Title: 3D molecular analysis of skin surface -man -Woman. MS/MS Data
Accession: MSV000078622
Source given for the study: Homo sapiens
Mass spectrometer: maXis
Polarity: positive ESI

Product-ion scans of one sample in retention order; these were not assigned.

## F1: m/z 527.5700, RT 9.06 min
# INTENSE, >20%
525.2892
# MODERATE, 5-20%
133.0808; 171.0638; 200.9542; 227.2062; 243.1311; 252.0344; 270.9824; 281.2909; 332.6612; 341.1777; 344.9662; 386.7118; 411.9118; 435.0266; 446.1017; 447.2960; 447.6748; 452.3387; 458.9344; 459.4972; 461.2346; 464.8868; 465.7666; 493.2647; 502.6104; 524.6050; 525.4163

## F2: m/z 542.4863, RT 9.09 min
# INTENSE, >20%
135.0020; 202.9844; 226.9457; 270.9844; 271.9922; 288.9305; 322.2170; 404.9256; 406.9543; 427.8811; 453.1389; 453.2067; 472.9249; 474.9412; 474.9740; 483.2629; 484.1863; 497.3830; 499.8844; 506.8705; 537.8255; 538.8867; 539.3751; 540.8521
# MODERATE, 5-20%
321.8564; 366.2680; 429.2981; 540.2091

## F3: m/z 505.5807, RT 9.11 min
# INTENSE, >20%
100.1247; 113.1405; 117.0930; 127.1477; 135.0021; 141.1670; 164.9496; 174.0251; 175.1356; 197.2234; 198.2250; 233.1759; 251.1825; 255.2796; 256.2659; 291.9860; 298.9284; 370.8596; 374.9053; 377.1160; 437.2293; 441.2826; 465.1704; 469.3121; 502.3969; 502.5842; 503.3026; 503.9501

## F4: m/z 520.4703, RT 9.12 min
# INTENSE, >20%
135.0021; 158.9665; 247.8323; 270.3084; 270.9761; 271.0154; 320.8615; 325.2028; 340.2526; 345.1550; 431.9740; 454.7417; 454.8521; 456.0367; 456.8486; 463.2242; 485.2993; 500.6102; 501.8886; 505.4332; 506.5126; 507.4579; 516.8766; 517.2714; 517.3804; 517.4150; 518.3263; 518.4169

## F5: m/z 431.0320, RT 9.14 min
# INTENSE, >20%
226.9527; 428.3139
# MODERATE, 5-20%
93.8958; 130.1025; 158.9741; 184.8825; 223.7707; 226.8947; 226.9907; 228.9644; 295.9192; 311.3110; 341.9283; 362.9409; 373.1123; 379.7985; 413.9339; 428.2584; 428.3674; 429.1584; 429.2079; 429.3226; 429.3810

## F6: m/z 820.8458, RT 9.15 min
# INTENSE, >20%
158.9615; 163.0971; 226.9584; 227.9509; 244.9310; 257.1140; 265.9655; 270.9727; 272.9384; 344.8742; 362.9252; 413.2258; 464.0469; 617.9854; 656.0867; 659.0203; 678.8877; 738.3444; 739.4315; 755.6478; 761.8683; 767.8000; 786.5309; 787.5432; 800.8301; 810.7025; 817.6656; 818.5506

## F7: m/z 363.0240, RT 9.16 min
# INTENSE, >20%
158.9650; 226.9520; 227.9489; 228.9524; 347.2357; 361.1095; 361.1454
# MODERATE, 5-20%
90.0738; 156.9885; 228.0531; 295.1326; 361.1837

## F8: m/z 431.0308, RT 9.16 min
# INTENSE, >20%
226.9503
# MODERATE, 5-20%
90.9995; 158.9590; 159.9666; 212.8184; 216.8662; 220.2636; 227.9528; 228.9524; 229.2023; 253.8099; 294.9378; 299.2210; 311.2904; 322.8678; 333.2971; 362.9211; 363.1754; 365.1308; 393.2741; 428.2234; 428.3098; 429.1704; 429.2427; 429.3192; 429.3522
# FAINT, <5%
227.0327; 411.3554

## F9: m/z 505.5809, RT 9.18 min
# INTENSE, >20%
117.0852; 127.1464; 128.1490; 137.1372; 175.1291; 184.8228; 197.2261; 224.1130; 226.9485; 252.8754; 255.2667; 270.9793; 287.9709; 313.3099; 326.9524; 352.8938; 370.2850; 381.2965; 389.3537; 437.1792; 437.2291; 455.4547; 458.7514; 461.1153; 472.3340; 483.9326; 497.7694; 503.3560

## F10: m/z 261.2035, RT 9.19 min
# INTENSE, >20%
122.0981; 125.9378; 148.9496; 222.2255; 224.1040; 256.3073; 257.8769; 259.0817; 259.1277; 259.1565
# MODERATE, 5-20%
130.0003

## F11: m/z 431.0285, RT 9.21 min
# INTENSE, >20%
226.9508
# MODERATE, 5-20%
124.1624; 158.0272; 158.9615; 210.2601; 252.8755; 277.9409; 294.9396; 305.1664; 310.2796; 318.8652; 318.8901; 338.9985; 360.3106; 361.1798; 361.9554; 362.9202; 365.0432; 407.3537; 428.2413; 429.2350; 429.3116
# FAINT, <5%
93.1031; 227.0026; 227.1825; 227.2424; 229.8262; 363.6835

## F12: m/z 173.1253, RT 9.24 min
# INTENSE, >20%
90.1058; 107.0883; 114.9785; 118.1209; 158.0896; 171.0873; 171.1367

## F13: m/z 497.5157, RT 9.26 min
# INTENSE, >20%
158.9609; 226.9502; 495.2908
# MODERATE, 5-20%
122.0980; 173.0630; 216.9626; 224.9357; 226.9964; 227.9507; 294.9348; 295.9395; 297.0735; 362.9319; 363.9285; 364.8947; 381.8715; 390.1077; 455.3186; 457.2396; 458.9430; 462.4491; 463.7850; 479.4085; 494.3525; 494.5516; 495.3484; 495.3927

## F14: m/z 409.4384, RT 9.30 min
# INTENSE, >20%
135.0004; 173.0759; 182.8909; 196.1125; 226.9542; 235.1132; 257.0208; 267.3198; 270.9748; 276.0991; 286.7563; 303.1463; 303.2087; 306.1364; 343.2164; 343.9171; 349.4332; 390.8464; 394.3432; 404.4068; 406.2855; 407.1833; 407.3008
# MODERATE, 5-20%
132.1367; 202.8793; 216.9155; 246.0215

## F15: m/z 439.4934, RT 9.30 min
# INTENSE, >20%
437.2347
# MODERATE, 5-20%
243.1464; 243.9382; 270.9920; 273.0594; 301.0576; 306.8853; 333.2817; 371.1534; 415.8499; 436.7751; 437.3241
# FAINT, <5%
252.8782; 396.9830

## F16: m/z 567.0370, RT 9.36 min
# INTENSE, >20%
158.9650; 197.2261; 226.9502; 255.2635; 294.9413; 298.9799; 334.1510; 362.9225; 428.2066; 430.9116
# MODERATE, 5-20%
90.9748; 175.0317; 209.0415; 226.9875; 227.9568; 231.0554; 259.1212; 265.9589; 313.3115; 363.9145; 393.3330; 431.9325; 432.9628; 439.3452; 498.8932; 500.4142; 565.3186; 565.3801

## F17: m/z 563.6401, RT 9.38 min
# INTENSE, >20%
158.9664; 226.9497; 255.2715; 294.9394; 314.3138; 362.9257; 430.9194; 561.3940
# MODERATE, 5-20%
117.0895; 128.1512; 135.0020; 141.1622; 201.9539; 227.9597; 236.9415; 269.8799; 292.0300; 313.3082; 346.1980; 362.9628; 363.9320; 392.1697; 425.0872; 469.1222; 474.9537; 495.3751; 498.8986; 538.6612

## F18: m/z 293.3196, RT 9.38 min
# INTENSE, >20%
98.0984; 158.9656; 160.1335; 226.9515
# MODERATE, 5-20%
76.8758; 90.9748; 122.1003; 129.9050; 130.0615; 133.8233; 140.1139; 159.9639; 161.1365; 177.9816; 227.9551; 247.1529; 273.2121; 275.2175; 291.1840
# FAINT, <5%
226.9875

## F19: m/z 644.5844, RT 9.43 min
# INTENSE, >20%
135.0042; 158.9666; 244.9848; 267.1187; 287.1445; 307.0254; 315.0186; 320.9472; 362.9330; 371.8183; 382.9886; 391.3037; 423.1781; 456.8360; 508.9517; 562.5266; 579.9211; 610.3721; 613.4038; 615.4308; 633.1992; 640.4366; 640.9479; 641.4429; 641.5820; 641.9410; 642.4347; 642.6710

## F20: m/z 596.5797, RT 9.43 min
# INTENSE, >20%
134.9975; 158.9666; 202.9931; 265.9551; 294.9343; 309.9924; 362.9442; 392.8678; 430.9123; 445.2874; 457.8785; 511.3695; 516.2358; 525.3043; 530.3404; 550.4174; 551.9589; 554.3689; 576.3809; 587.4633; 593.2742; 593.3619; 593.7540; 593.8388; 593.9334; 594.1662; 594.2438; 594.4766

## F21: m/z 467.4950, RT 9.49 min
# INTENSE, >20%
83.0575; 130.0027; 185.9093; 220.9581; 226.9494; 233.1015; 264.9963; 265.9607; 287.1344; 296.7139; 299.9477; 322.9071; 357.1303; 357.9655; 358.8582; 389.9864; 406.8120; 428.6805; 446.1276; 464.8060; 465.2260
# MODERATE, 5-20%
83.0810; 332.9666; 461.0730; 461.8936

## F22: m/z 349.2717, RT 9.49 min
# INTENSE, >20%
161.1439; 218.1766; 228.0621; 283.1465; 292.1629; 304.9859; 332.8940; 333.9258; 345.9763; 347.0837; 347.1388; 347.1461

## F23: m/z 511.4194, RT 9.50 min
# INTENSE, >20%
142.9363; 226.9498; 242.9263; 243.9418; 305.9626; 306.0292; 309.9854; 320.8546; 332.9266; 350.6923; 373.1700; 373.2238; 376.9848; 378.0905; 422.2168; 426.1836; 503.7940; 507.8123; 508.3325; 509.3016; 509.4052; 509.4726
# MODERATE, 5-20%
247.0155; 265.0319; 270.9763; 396.0647; 401.2888

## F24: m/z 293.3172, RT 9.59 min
# INTENSE, >20%
158.9634; 160.1336; 226.9516; 273.2131; 291.1301
# MODERATE, 5-20%
143.1218; 158.8864; 161.1339; 161.9228; 161.9583; 219.0900; 226.9788; 227.9557; 270.0437; 275.7826; 291.1742

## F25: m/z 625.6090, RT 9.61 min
# INTENSE, >20%
195.0946; 197.2208; 210.9533; 226.9495; 270.9960; 307.1128; 314.9976; 345.2145; 362.9406; 410.9360; 430.8999; 479.4094; 486.9312; 488.8875; 491.9277; 544.3754; 557.2775; 595.3748; 615.2042; 622.4602; 622.5229; 622.7084; 622.9572; 623.1702; 623.3846; 623.4477; 623.5306; 624.0497

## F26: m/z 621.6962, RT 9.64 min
# INTENSE, >20%
119.8769; 141.1671; 200.0558; 226.9483; 255.2797; 256.2693; 257.2672; 265.9689; 303.0813; 314.0271; 315.2235; 315.3401; 352.8938; 372.3498; 379.9150; 425.2764; 430.9163; 488.1353; 510.8389; 542.9464; 566.8624; 579.0305; 588.3029; 597.6683; 607.8531; 611.5673; 619.4415; 619.5955

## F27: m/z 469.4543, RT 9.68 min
# INTENSE, >20%
135.0020; 158.9639; 226.9533; 259.1116; 265.9643; 268.9688; 300.7612; 329.1703; 336.9301; 382.7626; 421.3420; 467.2478
# MODERATE, 5-20%
266.0108; 371.1546; 386.0355; 401.9464; 456.4785

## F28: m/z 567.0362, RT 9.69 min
# INTENSE, >20%
226.9511; 294.9273; 362.9250; 430.9093; 530.3911; 531.3623; 561.8138
# MODERATE, 5-20%
158.9564; 207.8379; 281.9589; 294.3570; 295.9704; 297.0873; 314.9160; 336.8259; 357.2992; 363.9241; 412.8697; 432.8799; 447.4689; 480.2194; 481.2707; 498.8881; 503.1775; 530.8716; 564.4137; 565.2888; 565.3848

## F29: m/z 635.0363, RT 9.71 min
# INTENSE, >20%
158.9676; 226.9507; 283.2637; 362.9277; 430.9107; 498.8999; 566.8873; 569.3173; 603.4267; 633.4114
# MODERATE, 5-20%
134.9999; 156.9960; 209.0359; 214.2606; 243.0540; 294.9407; 354.3384; 361.2406; 363.9343; 498.9390; 499.9078; 542.9280; 563.4852; 603.9255; 631.4476; 632.8932; 632.9250; 633.4852

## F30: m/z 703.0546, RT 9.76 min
# INTENSE, >20%
226.9506; 362.9264; 430.9133; 566.8835; 683.7975; 685.9689
# MODERATE, 5-20%
90.9769; 158.9651; 270.9241; 274.8749; 294.9411; 335.3638; 350.0893; 363.9573; 364.9323; 399.2551; 430.8340; 431.9132; 432.9289; 434.8410; 464.7936; 499.8979; 500.9137; 682.0853; 688.6605; 694.9927; 699.4374; 699.5426

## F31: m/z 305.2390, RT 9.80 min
# INTENSE, >20%
129.9916; 135.0047; 184.0020; 194.9116; 222.9297; 227.0931; 247.0567; 259.1637; 263.8709; 281.0518; 290.0385; 303.1021; 303.1443
# MODERATE, 5-20%
146.0648; 203.7768

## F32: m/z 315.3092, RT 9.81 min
# INTENSE, >20%
77.8736; 121.0279; 132.9872; 148.8505; 157.1933; 181.9512; 186.1241; 211.1127; 227.9635; 244.9441; 245.1091; 247.7766; 249.9108; 255.0355; 269.1752; 313.1646; 313.2064

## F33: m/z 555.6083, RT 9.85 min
# INTENSE, >20%
200.9456; 226.9483; 240.0663; 305.1348; 332.9043; 353.8921; 522.7607; 541.1526; 552.6321; 552.9081; 553.4193; 553.9212
# MODERATE, 5-20%
266.9687; 270.9758; 284.9164; 361.1680; 374.3695; 417.8976; 544.3371; 545.7306; 546.0188; 552.3608; 553.2394; 553.2810; 553.3629; 553.5157; 553.6422

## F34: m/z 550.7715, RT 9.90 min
# INTENSE, >20%
265.9590; 270.9762; 287.1479; 296.3276; 297.3327; 298.3492; 299.3464; 325.8849; 333.9620; 367.8045; 378.3264; 384.1927; 414.9506; 430.9119; 481.2666; 498.9111; 509.4096; 518.3354; 540.4270; 548.6024
# MODERATE, 5-20%
161.9531; 277.9542; 294.3127; 311.7324; 391.7603; 482.2798; 524.3685; 538.9710

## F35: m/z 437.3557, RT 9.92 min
# INTENSE, >20%
241.1010; 252.8856; 255.0958; 271.3241; 287.9008; 293.1472; 315.1817; 321.8610; 332.9926; 337.7842; 350.8532; 367.2904; 368.8593; 434.1322; 435.2772
# MODERATE, 5-20%
331.8753

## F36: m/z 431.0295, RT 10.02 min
# INTENSE, >20%
96.0306; 158.9718; 226.9537; 227.9573; 252.0919; 362.9258; 411.4366; 428.2939; 429.1793
# MODERATE, 5-20%
226.9970; 230.7596

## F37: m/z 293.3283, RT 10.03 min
# INTENSE, >20%
156.9439; 158.9643; 160.1336; 226.9534; 273.2183
# MODERATE, 5-20%
97.8525; 159.9568; 160.1581; 291.1305

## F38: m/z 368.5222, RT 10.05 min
# INTENSE, >20%
142.9982; 161.1315; 162.9093; 201.9799; 207.9017; 255.0861; 261.2657; 268.2682; 312.2740; 314.8919; 322.2678; 323.2258; 326.0830; 326.1620; 327.2014; 341.2264; 345.2665; 346.6654

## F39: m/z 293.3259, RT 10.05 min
# INTENSE, >20%
140.1055; 160.0775; 160.1335; 161.1340; 161.1542; 173.0556; 197.1922; 277.2121; 291.2288
# MODERATE, 5-20%
121.0847; 160.9144; 273.2182; 291.1847
# FAINT, <5%
221.9799

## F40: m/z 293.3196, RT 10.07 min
# INTENSE, >20%
158.9656; 160.1320; 161.1348; 226.9491
# MODERATE, 5-20%
85.9971; 86.1097; 161.1593; 214.0599; 274.2258; 277.2685; 291.0964

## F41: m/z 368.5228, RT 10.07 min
# INTENSE, >20%
259.2435; 301.0449; 329.2453; 366.1396; 366.3033; 366.6537

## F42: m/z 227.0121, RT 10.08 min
# INTENSE, >20%
90.9825; 115.0384; 116.9929; 130.9619; 140.0513; 143.9609; 146.0814; 146.9629; 155.0562; 158.9648; 169.0792; 173.9623; 182.0905; 187.9823; 188.0424; 204.0237; 211.1181; 214.1442; 224.1312; 225.2287

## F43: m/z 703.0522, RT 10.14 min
# INTENSE, >20%
226.9505; 362.9208; 430.9120; 566.8881; 701.5487
# MODERATE, 5-20%
158.9087; 158.9645; 179.1648; 227.9563; 265.9621; 294.9385; 329.2625; 354.8887; 357.0397; 431.9117; 478.3332; 498.8976; 573.3940; 632.9574; 634.8810; 636.8879; 638.8679; 651.1620; 671.4745; 678.7742; 681.4049; 685.3891; 700.0623
